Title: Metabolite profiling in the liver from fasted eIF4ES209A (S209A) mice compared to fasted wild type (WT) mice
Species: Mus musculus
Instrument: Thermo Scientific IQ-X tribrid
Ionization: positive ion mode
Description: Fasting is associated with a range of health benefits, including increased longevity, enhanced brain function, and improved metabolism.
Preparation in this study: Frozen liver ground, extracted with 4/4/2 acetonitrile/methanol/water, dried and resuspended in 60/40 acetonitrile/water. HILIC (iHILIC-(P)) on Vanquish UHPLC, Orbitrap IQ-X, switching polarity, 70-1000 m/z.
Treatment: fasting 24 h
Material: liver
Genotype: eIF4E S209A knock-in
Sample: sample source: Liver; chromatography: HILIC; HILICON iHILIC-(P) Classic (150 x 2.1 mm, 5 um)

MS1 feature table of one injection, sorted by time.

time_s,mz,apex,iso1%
893,714.727,3.7e4,-
895,142.948,5.1e4,-
896,95.060,4.3e5,-
896,199.181,3.7e5,-
896,74.096,3.3e5,-
896,88.076,2.2e5,-
896,90.055,1.0e5,-
896,129.066,8.2e4,-
896,132.102,8.2e4,-
896,166.098,5.2e4,-
896,143.082,4.4e4,-
896,203.223,3.8e4,-
896,763.479,3.1e4,-
898,111.092,8.1e4,-
898,130.086,5.9e4,-
898,232.041,4.1e4,-
898,157.097,3.0e4,-
901,98.060,3.1e4,-
903,212.086,6.2e4,-
903,130.050,5.2e4,-
904,212.107,6.5e4,-
904,348.071,4.4e4,-
904,763.402,3.7e4,-
909,83.060,8.0e4,-
909,144.066,4.3e4,-
909,132.066,4.2e4,-
909,168.066,3.8e4,-
909,87.055,3.2e4,-
909,328.161,3.1e4,-
912,74.060,1.1e5,-
912,226.144,8.4e4,12
914,131.118,4.6e4,-
915,111.055,9.9e4,-
915,124.059,9.6e4,-
915,127.050,6.9e4,-
917,118.086,1.7e5,-
919,104.107,2.9e5,-
919,86.060,1.2e5,-
919,99.055,1.2e5,-
919,162.113,6.5e4,-
919,169.097,3.7e4,-
922,169.134,1.7e5,-
923,123.040,2.0e5,-
925,120.066,6.5e4,-
926,126.066,4.7e4,-
928,117.102,4.4e4,-
928,244.191,4.1e4,-
928,307.202,3.5e4,-
930,247.094,6.0e4,-
933,212.165,1.5e5,-
933,186.944,3.2e4,-
934,89.071,3.7e4,-
936,97.040,5.8e4,-
941,212.105,1.1e5,-
942,125.107,2.9e4,-
944,194.154,1.4e5,-
945,123.058,3.3e4,-
945,140.972,3.0e4,-
945,133.079,3.0e4,-
947,174.128,4.7e4,-
947,113.035,2.9e4,-
950,208.170,2.0e5,-
950,212.100,1.2e5,-
950,97.076,3.6e4,-
953,162.076,5.9e4,-
953,288.254,5.7e4,-
953,708.874,3.3e4,-
955,308.091,6.5e4,-
955,323.197,3.4e4,-
956,114.091,6.4e4,-
961,212.086,6.6e4,-
961,228.196,4.3e4,-
961,100.039,3.9e4,-
961,202.922,3.4e4,-
963,226.180,3.3e5,-
963,257.150,8.4e4,-
963,138.066,3.5e4,-
964,127.073,8.3e4,-
967,139.018,4.8e4,-
967,139.050,4.1e4,-
969,227.184,5.3e4,-
969,114.055,4.2e4,-
970,284.134,3.0e4,-
972,158.081,3.1e4,-
988,202.180,1.6e5,-
988,126.055,7.7e4,-
988,84.044,4.9e4,-
989,212.086,6.5e4,-
992,120.056,3.4e4,-
994,187.127,1.0e5,-
994,113.071,7.3e4,-
994,228.232,6.0e4,-
995,194.102,3.1e4,-
999,325.213,3.2e4,-
1000,158.154,6.2e4,-
1002,123.085,5.3e4,-
1003,310.202,1.2e5,-
1003,156.102,3.1e4,-
1005,383.219,1.1e5,-
1005,400.245,1.0e5,26
1005,269.108,6.4e4,-
1006,200.128,5.2e4,-
1006,405.200,4.9e4,-
1006,212.111,4.3e4,-
1008,166.086,7.1e4,-
1008,115.087,3.8e4,-
1019,88.076,1.9e5,-
1019,96.957,4.2e4,-
1021,131.086,3.3e4,-
1022,371.316,2.5e5,27
1022,365.208,1.2e5,-
1022,127.087,4.0e4,-
1022,106.086,3.5e4,-
1022,309.218,3.4e4,-
1022,240.108,3.2e4,-
1024,112.051,1.3e5,-
1024,103.087,3.5e4,-
1025,128.082,4.9e4,-
1025,76.076,4.2e4,-
1027,101.060,3.2e4,-
1028,146.092,3.7e4,-
1030,170.118,3.6e4,-
1030,82.014,3.5e4,-
1030,142.086,3.0e4,-
1036,122.006,3.8e4,-
1038,159.113,3.2e4,-
1039,105.074,5.6e4,-
1039,212.080,3.0e4,-
1041,88.076,2.0e5,-
1041,128.071,1.2e5,-
1041,145.134,4.5e4,-
1044,224.128,4.7e4,-
1046,185.092,3.2e4,-
1049,149.023,1.3e5,-
1050,218.139,3.2e4,-
1052,163.133,9.1e4,-
1052,120.972,4.1e4,-
1053,102.055,5.2e4,-
1055,215.094,3.6e4,-
1055,322.213,3.3e4,-
1060,123.040,2.3e5,-
1060,212.105,9.7e4,-
1061,196.081,3.1e4,-
1063,88.076,1.9e5,-
1064,241.155,1.4e5,-
1064,97.991,1.3e5,-
1064,155.154,6.4e4,-
1066,194.118,6.2e4,-
1069,279.159,1.2e5,22
1069,236.073,6.6e4,-
1069,116.002,2.9e4,-
1071,445.166,9.9e4,-
1072,239.139,3.0e5,-
1072,216.067,5.3e4,-
1074,193.134,3.9e4,-
1074,242.175,3.8e4,-
1074,125.038,3.7e4,-
1075,333.169,8.9e4,-
1075,98.071,6.7e4,-
1075,313.176,6.6e4,-
1075,186.124,5.3e4,-
1075,212.080,3.9e4,-
1075,279.102,3.1e4,-
1077,190.108,1.3e5,-
1077,423.184,7.4e4,19
1079,235.081,8.6e4,-
1079,212.086,8.3e4,-
1079,212.083,7.9e4,-
1079,240.143,4.9e4,-
